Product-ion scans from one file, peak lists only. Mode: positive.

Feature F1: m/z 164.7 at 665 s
strong (>30%): 146.9 145.9 152.4 121.9
medium (5-30%): 120.9 151.9 118.9 119.9 142.9 143.5 136.9 123.0 136.0 155.2

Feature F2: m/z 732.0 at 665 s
strong (>30%): 612.3 319.1 530.5 412.3 411.3 401.2 402.2
medium (5-30%): 320.3 611.4 529.4 520.4 713.9 519.4 613.5

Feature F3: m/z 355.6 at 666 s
strong (>30%): 337.1
medium (5-30%): 338.1 336.2 225.9 292.1 273.1
weak (<5%): 309.1 311.1 250.0 345.5 264.9 319.2 339.1 310.2

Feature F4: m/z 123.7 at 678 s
strong (>30%): 113.4 81.9 111.2 114.0 94.8
medium (5-30%): 104.6 82.9 111.9 114.5 69.9 80.8 105.9 120.3 100.0

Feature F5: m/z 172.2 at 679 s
strong (>30%): 152.9
medium (5-30%): 153.9 159.7 155.0 127.0 125.9 130.0 150.9
weak (<5%): 142.9 125.0 151.9 128.9 140.9 84.9

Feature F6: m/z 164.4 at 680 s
strong (>30%): 142.9 151.7 146.0 146.9 121.9
medium (5-30%): 119.8 152.2 121.0 135.9 122.9 143.4 119.0 137.1
weak (<5%): 134.9

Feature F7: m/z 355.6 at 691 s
strong (>30%): 337.0 338.1
medium (5-30%): 336.2 309.0 273.8 292.0 311.0 339.1 310.0 327.3 295.0
weak (<5%): 267.0 325.5 283.3

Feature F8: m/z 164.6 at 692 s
strong (>30%): 146.0 146.9 122.0 152.1 119.9
medium (5-30%): 142.9 123.0 120.9 118.9 143.5 137.0 135.9 118.0 95.1

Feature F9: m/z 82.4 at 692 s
strong (>30%): 69.8 78.7
medium (5-30%): 60.8
weak (<5%): 70.7 54.8 79.8

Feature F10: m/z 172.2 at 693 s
strong (>30%): 152.9
medium (5-30%): 153.9 159.8 126.9 154.9 125.9 125.0 162.1 84.9
weak (<5%): 144.9 150.9 143.1 130.0 142.0

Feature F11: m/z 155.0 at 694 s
strong (>30%): 136.0 84.0 126.1 109.2 136.9
medium (5-30%): 126.9 119.0 107.0 141.0 125.0 82.0 95.7 97.0 134.2

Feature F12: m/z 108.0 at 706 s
strong (>30%): 86.5 78.9 95.4 98.5 97.9 95.9 104.9 89.0
medium (5-30%): 93.0 90.9 64.0 60.9 59.0 106.0

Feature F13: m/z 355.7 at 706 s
strong (>30%): 337.1 338.1 208.0
medium (5-30%): 298.1 249.9 292.1 309.1 310.2 264.5 311.2 336.6 312.3 274.0 226.1

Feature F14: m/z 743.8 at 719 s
strong (>30%): 425.3 319.2 625.3 401.2 543.4
medium (5-30%): 426.4 544.4 626.3 320.3 519.3 402.2
weak (<5%): 542.4 383.3 284.2

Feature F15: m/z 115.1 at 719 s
strong (>30%): 69.9 85.8 96.9
medium (5-30%): 87.0 95.9 78.9
weak (<5%): 97.9 68.8 103.4 67.9 100.8

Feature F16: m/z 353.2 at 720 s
strong (>30%): 308.1 336.2 334.7 285.1 224.0 265.3 292.2 335.3 186.1 325.3 221.3 312.2 330.6 240.1

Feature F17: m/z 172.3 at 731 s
strong (>30%): 159.8 152.9 154.9 154.0 150.9 127.0
medium (5-30%): 126.0 130.0 131.0 142.9 162.6 159.0 125.0 84.9

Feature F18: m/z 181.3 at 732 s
strong (>30%): 164.9 135.9
medium (5-30%): 162.9 160.5 162.0 163.9 169.0 159.9 119.0 153.9
weak (<5%): 168.3 112.7 137.0 153.0

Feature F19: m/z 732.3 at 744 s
strong (>30%): 612.3 319.3 530.4 412.3 320.2 411.3 402.3 401.2
medium (5-30%): 613.4 520.4 529.4 611.4 519.3 413.4

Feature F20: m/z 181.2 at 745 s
strong (>30%): 164.9
medium (5-30%): 135.9 162.9 160.4 162.0 163.9 168.5 159.9 169.4 118.9 171.9 139.9
weak (<5%): 152.8 137.9

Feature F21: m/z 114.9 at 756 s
strong (>30%): 85.8 69.9
medium (5-30%): 96.9 95.9 78.9 86.9 102.3 68.9
weak (<5%): 83.9 67.7 72.0 111.4 84.9 104.0

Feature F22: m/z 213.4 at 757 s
strong (>30%): 195.0 151.9
medium (5-30%): 192.0 196.0 194.1
weak (<5%): 184.2 200.2 83.9 167.0 192.6 197.0 168.0 165.9 201.0

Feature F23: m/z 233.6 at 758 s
strong (>30%): 215.0 205.0 216.0 103.9 117.9 187.0 223.7
medium (5-30%): 163.0 175.1 172.9 217.0 96.7 189.0 210.0

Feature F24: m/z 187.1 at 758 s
strong (>30%): 168.9 169.9 143.9
medium (5-30%): 141.1 145.1 87.1 84.0 161.0 146.2 158.1 158.8 160.0 178.3 70.0

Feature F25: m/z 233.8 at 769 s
strong (>30%): 165.9 207.0 162.0 109.9
medium (5-30%): 217.0 215.0 216.0 190.1 205.0 137.9 70.0 103.9 187.1 118.0

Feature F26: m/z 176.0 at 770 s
strong (>30%): 158.9 157.0 158.0
medium (5-30%): 59.9 115.9 130.0 166.2 163.3
weak (<5%): 128.9 164.1 111.9 154.8 140.0 131.0

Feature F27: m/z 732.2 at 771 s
strong (>30%): 612.3 530.4 319.2 412.3 320.3 401.2
medium (5-30%): 411.3 402.2 529.4 611.4 712.7 520.4
weak (<5%): 714.2 715.2

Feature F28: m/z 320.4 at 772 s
strong (>30%): 201.0
medium (5-30%): 202.2 119.0 101.9
weak (<5%): 219.1 220.2 301.3 138.2 153.9

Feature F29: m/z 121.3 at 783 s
strong (>30%): 101.9 73.8
medium (5-30%): 103.0 109.5 92.9 58.9 74.9 57.8 108.8 60.0 94.0 72.9
weak (<5%): 111.6 99.8

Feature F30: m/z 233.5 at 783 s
strong (>30%): 215.0 204.9 216.0 186.9 103.9
medium (5-30%): 223.8 118.0 96.7 188.0 209.8 217.0 189.1 173.0 162.9

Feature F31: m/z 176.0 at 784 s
strong (>30%): 158.9 157.0 158.0
medium (5-30%): 59.8 115.9 130.0 163.3 166.1
weak (<5%): 128.9 163.9 155.0 166.6 139.9 112.0

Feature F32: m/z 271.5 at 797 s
strong (>30%): 224.9 253.1
medium (5-30%): 211.0 252.1 254.0 239.0 256.9 202.9 255.0
weak (<5%): 212.0 200.0 263.0 210.1 228.0

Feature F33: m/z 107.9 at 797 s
strong (>30%): 78.9 93.0 60.9 95.3 88.8 96.0 104.8
medium (5-30%): 102.4 91.1 79.9 98.4 99.4 59.8 86.2

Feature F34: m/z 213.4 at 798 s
strong (>30%): 195.0
medium (5-30%): 151.9 192.0 196.0 192.5 194.0 167.0
weak (<5%): 184.0 83.9 197.1 201.2 185.1 200.5 166.0

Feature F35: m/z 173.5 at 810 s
strong (>30%): 127.0 130.9 127.9 145.0
medium (5-30%): 104.9 155.1 156.0 117.0 161.8 158.6 164.9 163.1 130.1 164.3

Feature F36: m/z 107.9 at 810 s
strong (>30%): 78.9 98.4 60.9 93.5 95.3 88.9 97.9 104.3 84.3 92.9 90.9
medium (5-30%): 96.4 95.8 80.1

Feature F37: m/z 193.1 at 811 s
strong (>30%): 173.9 183.0
medium (5-30%): 174.9 119.9 183.8 162.1 162.7 121.0 175.9 146.3 147.1
weak (<5%): 169.9 151.9 124.9

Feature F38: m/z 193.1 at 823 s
strong (>30%): 173.8
medium (5-30%): 174.9 182.9 183.7 119.9 161.9 162.7 120.8 124.8 151.8
weak (<5%): 62.8 147.0 170.0 61.8

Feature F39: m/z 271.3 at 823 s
strong (>30%): 224.9 253.1 252.1
medium (5-30%): 211.0 254.1 239.0 257.0 202.9 210.1 140.1 212.1
weak (<5%): 229.0 255.0 228.0

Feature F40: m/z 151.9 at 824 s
strong (>30%): 109.8 139.3 127.8
medium (5-30%): 133.0 130.4 110.8 140.1 133.9 128.8 134.9 141.9
weak (<5%): 131.0 92.9 142.7

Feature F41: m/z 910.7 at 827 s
strong (>30%): 891.8 865.0 893.3 891.0 849.6
medium (5-30%): 867.1 568.0 892.6 837.2 739.0 894.0 729.5 877.2 864.0

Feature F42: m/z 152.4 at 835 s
strong (>30%): 110.8 139.9 134.9 128.8
medium (5-30%): 109.8 139.3 133.9 130.9 80.9 130.4 127.8 105.9 142.4 133.0

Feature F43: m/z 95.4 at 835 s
strong (>30%): 82.8 83.3
medium (5-30%): 73.8 74.5
weak (<5%): 84.0 91.6 72.0

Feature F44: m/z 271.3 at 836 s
strong (>30%): 224.9 253.1
medium (5-30%): 252.1 211.0 254.1 203.0 239.0
weak (<5%): 200.0 255.0 210.1 257.0 212.0 140.0 263.0

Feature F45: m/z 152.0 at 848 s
strong (>30%): 109.8 139.2 139.8 130.5 127.8
medium (5-30%): 110.8 133.9 133.0 134.9 128.8
weak (<5%): 131.1 80.9 142.0 142.7

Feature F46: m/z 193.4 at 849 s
strong (>30%): 173.9 183.7 183.0 119.9 174.9
medium (5-30%): 161.9 162.7 146.8 169.9 166.0 120.9 175.9 151.8 147.5

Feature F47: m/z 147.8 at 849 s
strong (>30%): 138.1
medium (5-30%): 116.8 125.7 117.6 80.9 139.0 124.5 119.0 102.2 123.9
weak (<5%): 128.9 132.5 102.9 130.1

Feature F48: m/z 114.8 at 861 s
strong (>30%): 85.8 69.8 96.8
medium (5-30%): 95.9 86.9 78.8 102.3 93.4
weak (<5%): 68.8 97.8 67.7 101.8 83.9 100.9

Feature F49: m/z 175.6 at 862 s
strong (>30%): 157.0 158.9 158.0 59.8
medium (5-30%): 115.8 130.0 163.1 128.9 154.8 112.0
weak (<5%): 165.9 140.0 166.5 163.9

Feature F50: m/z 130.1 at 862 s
strong (>30%): 69.9 84.0
medium (5-30%): 111.9 59.9 87.9 100.8 111.0 112.8 84.8
weak (<5%): 70.9 72.0 58.0 102.0 82.9

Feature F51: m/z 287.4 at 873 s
strong (>30%): 269.0 268.1 226.9 240.9 189.1
medium (5-30%): 270.1 226.1 244.0 240.0 242.0 271.0 251.1 215.0 155.0

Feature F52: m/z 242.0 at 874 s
strong (>30%): 225.0 223.0
medium (5-30%): 150.8 224.0 180.9 152.0 197.9 195.1 196.0 111.9 197.0 212.0
weak (<5%): 232.0 200.0

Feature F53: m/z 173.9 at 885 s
strong (>30%): 130.9 127.0 145.0 155.9 127.9
medium (5-30%): 154.9 116.9 104.8 163.0 116.0 146.0 131.9 114.0 160.4

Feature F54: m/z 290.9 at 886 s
strong (>30%): 200.0
medium (5-30%): 280.9 272.0 273.0 175.1 230.9
weak (<5%): 230.0 219.1 200.6 246.2 175.9 244.1 201.1 263.2

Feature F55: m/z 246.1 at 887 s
strong (>30%): 181.0 217.0 227.0 228.0 119.9
medium (5-30%): 200.0 229.0 185.0 186.0 219.0 236.3 203.9 156.0 218.1

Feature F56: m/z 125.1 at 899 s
strong (>30%): 84.7 112.3 106.9 82.8
medium (5-30%): 100.9 107.9 113.0 97.0 80.9 79.9 105.9 83.9 121.7 103.7

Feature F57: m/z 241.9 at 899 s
strong (>30%): 225.0 222.9
medium (5-30%): 180.8 224.0 150.8 198.0 112.0 196.1 151.9 197.1 152.9 210.9 129.0 195.0

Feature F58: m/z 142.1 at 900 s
strong (>30%): 96.9
medium (5-30%): 100.9 74.9 95.9
weak (<5%): 73.9 124.9 129.8 122.9 120.9 123.9 130.4 97.8

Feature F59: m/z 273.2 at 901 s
strong (>30%): 175.0 255.2
medium (5-30%): 230.2 213.0 254.2 191.0 244.1 263.1 212.1 229.0 227.9 256.2 198.2 210.2

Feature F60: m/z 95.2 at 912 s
strong (>30%): 82.4 83.2
medium (5-30%): 73.4
weak (<5%): 74.2

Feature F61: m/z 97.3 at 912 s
strong (>30%): 80.9 74.0 94.2 69.0 81.9 75.0 85.5
medium (5-30%): 95.1 56.8 91.9 83.0 86.2 84.3 55.8

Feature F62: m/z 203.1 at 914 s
strong (>30%): 185.0 191.9 142.9 73.9 186.0
medium (5-30%): 174.0 174.9 183.1 190.3 193.1 118.0 191.1 113.0 193.9

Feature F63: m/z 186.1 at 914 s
strong (>30%): 125.0 129.0
medium (5-30%): 139.9 167.1 139.0 70.1 170.0 115.3 141.0
weak (<5%): 143.2 148.6 126.0

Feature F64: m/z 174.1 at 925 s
strong (>30%): 126.9 155.9 127.9 130.9 154.9 115.9 145.0
medium (5-30%): 131.9 143.8 114.0 69.9 157.1 128.9 165.3

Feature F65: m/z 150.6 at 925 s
strong (>30%): 132.9 109.8
medium (5-30%): 103.8 131.9 127.8
weak (<5%): 129.9 139.3 133.9 138.8 80.9 137.9 119.9 102.0 123.1

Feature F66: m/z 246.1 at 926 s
strong (>30%): 181.0 216.9 227.0 119.9 228.0
medium (5-30%): 200.0 229.1 155.9 218.0 186.0 182.0 236.1 200.9 185.0

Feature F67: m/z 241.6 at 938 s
strong (>30%): 225.1 180.9
medium (5-30%): 150.8 223.0 224.0 198.0 222.1 196.0 111.8 195.0 152.9 180.0 152.0 212.1

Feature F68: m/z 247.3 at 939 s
strong (>30%): 149.0 191.2 135.1 95.0 177.2
medium (5-30%): 178.1 163.1 205.1 109.1 166.0 121.2 137.1 78.9 81.0

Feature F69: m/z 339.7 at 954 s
strong (>30%): 321.2 303.3 322.2
medium (5-30%): 304.3 240.2 226.1 212.1 268.2 254.2
weak (<5%): 198.1 149.1 170.0 163.1 156.1

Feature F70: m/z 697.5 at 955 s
strong (>30%): 679.3 678.3 596.4
medium (5-30%): 652.2 680.3 582.2 681.1 669.7 637.3 597.4 497.6 607.1 655.1 628.4

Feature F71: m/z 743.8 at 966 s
strong (>30%): 319.2 425.2 625.3 401.2 543.4
medium (5-30%): 426.2 626.3 544.4 402.2 320.3 519.3
weak (<5%): 343.3 283.0 383.1

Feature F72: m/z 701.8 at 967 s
strong (>30%): 519.4 319.2 383.2 583.3 401.2 501.4
medium (5-30%): 201.1 520.3 384.2 584.3 320.2 502.4 657.4 402.2

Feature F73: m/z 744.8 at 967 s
strong (>30%): 319.2 625.4 425.3 401.2 543.4
medium (5-30%): 426.2 626.4 544.4 320.2 402.2 519.3
weak (<5%): 283.1 627.4 542.9

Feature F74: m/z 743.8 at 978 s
strong (>30%): 319.2 425.2 625.3 401.2 543.4
medium (5-30%): 626.4 426.3 544.4 320.2 402.2 519.4
weak (<5%): 725.5 283.1 343.4

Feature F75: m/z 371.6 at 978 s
strong (>30%): 254.1
medium (5-30%): 118.0 255.1
weak (<5%): 224.0 191.0 119.0

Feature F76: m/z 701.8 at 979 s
strong (>30%): 519.3 319.2 383.2 583.3 401.2 501.3
medium (5-30%): 520.3 201.0 584.3 384.2 320.2 502.4 402.3 657.3

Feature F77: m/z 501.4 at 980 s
strong (>30%): 383.2 301.3 201.1
medium (5-30%): 384.4 302.1
weak (<5%): 401.3 382.3 319.4 165.2 173.2 483.3 183.0 300.4 397.3

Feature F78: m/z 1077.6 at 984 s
strong (>30%): 930.0 845.4
medium (5-30%): 1059.3 966.8 1060.0 931.2 1035.8 873.0 1042.5 646.0 938.1 597.7 959.7
weak (<5%): 834.0

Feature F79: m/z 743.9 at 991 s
strong (>30%): 319.2 425.2 625.3 401.2 543.4
medium (5-30%): 626.4 426.3 544.4 320.2 402.2 519.3
weak (<5%): 283.2 383.2 484.2

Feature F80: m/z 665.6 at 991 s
strong (>30%): 523.2 647.2 605.3 619.2 493.2
medium (5-30%): 648.3 606.2 590.2 620.2 524.2 520.2 550.3 538.2 476.2

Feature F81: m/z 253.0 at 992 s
strong (>30%): 237.0 195.0 194.1 185.0
medium (5-30%): 83.9 208.0 201.0 118.9 235.0 149.0 101.9 193.0 209.0 186.0

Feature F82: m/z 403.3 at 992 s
strong (>30%): 303.2 185.0 219.0
medium (5-30%): 168.2 304.3 385.0 186.2 220.1
weak (<5%): 203.0 386.3 119.0 204.2

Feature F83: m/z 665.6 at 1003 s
strong (>30%): 523.2 605.2 647.3 619.3
medium (5-30%): 590.2 648.3 524.1 550.3 493.2 606.2 538.2 567.4 520.2 620.3

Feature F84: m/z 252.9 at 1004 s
strong (>30%): 185.0 195.0 83.9 194.1 237.0 201.0
medium (5-30%): 208.0 118.9 148.8 235.0 186.0 192.9 102.0 209.0

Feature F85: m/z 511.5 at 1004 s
strong (>30%): 394.3
medium (5-30%): 365.1 393.3 494.1 492.1 465.0 493.2 476.2 331.0 392.2
weak (<5%): 330.2 364.1 229.0 329.0

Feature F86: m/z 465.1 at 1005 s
strong (>30%): 242.8 303.0 447.0
medium (5-30%): 261.0 405.0 381.2 367.2 329.1 351.2 420.2 449.2 422.6 294.5 284.9

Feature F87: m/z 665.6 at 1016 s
strong (>30%): 523.2 647.2 605.3 619.3 590.2
medium (5-30%): 648.2 493.2 538.2 606.3 524.2 550.3 480.1 567.3 620.3

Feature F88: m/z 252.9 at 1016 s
strong (>30%): 185.1 208.0 235.0 83.9 148.9 201.1 192.9 194.0
medium (5-30%): 208.9 119.0 195.1 234.0 186.0 102.0

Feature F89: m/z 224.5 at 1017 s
strong (>30%): 205.9
medium (5-30%): 206.9 155.9
weak (<5%): 94.7 182.0 151.9 143.9 207.9 177.9 197.1 195.1 195.9 205.2 164.9

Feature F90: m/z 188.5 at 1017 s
strong (>30%): 123.9
medium (5-30%): 170.9 169.8
weak (<5%): 124.9 95.8 143.9 159.9 165.5 142.9 130.1 171.9

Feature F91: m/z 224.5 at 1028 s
strong (>30%): 205.9 155.9
medium (5-30%): 206.9
weak (<5%): 178.0 94.7 144.0 152.0 197.1 182.0 195.0 215.1 196.0 208.0 179.0

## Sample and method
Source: Streptomyces coelicolor
Instrument: LTQ FT
Preparation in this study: nanoDESI-MS directly from colonies on agar; polar and non-polar extraction solvents; LTQ FT instrument.
Time: day 4
Material: colony on agar
Treatment: untreated control
Method: nanoDESI-MS polar
Project: Streptomyces coelicolor vs. bacterial signaling molecules
Accession: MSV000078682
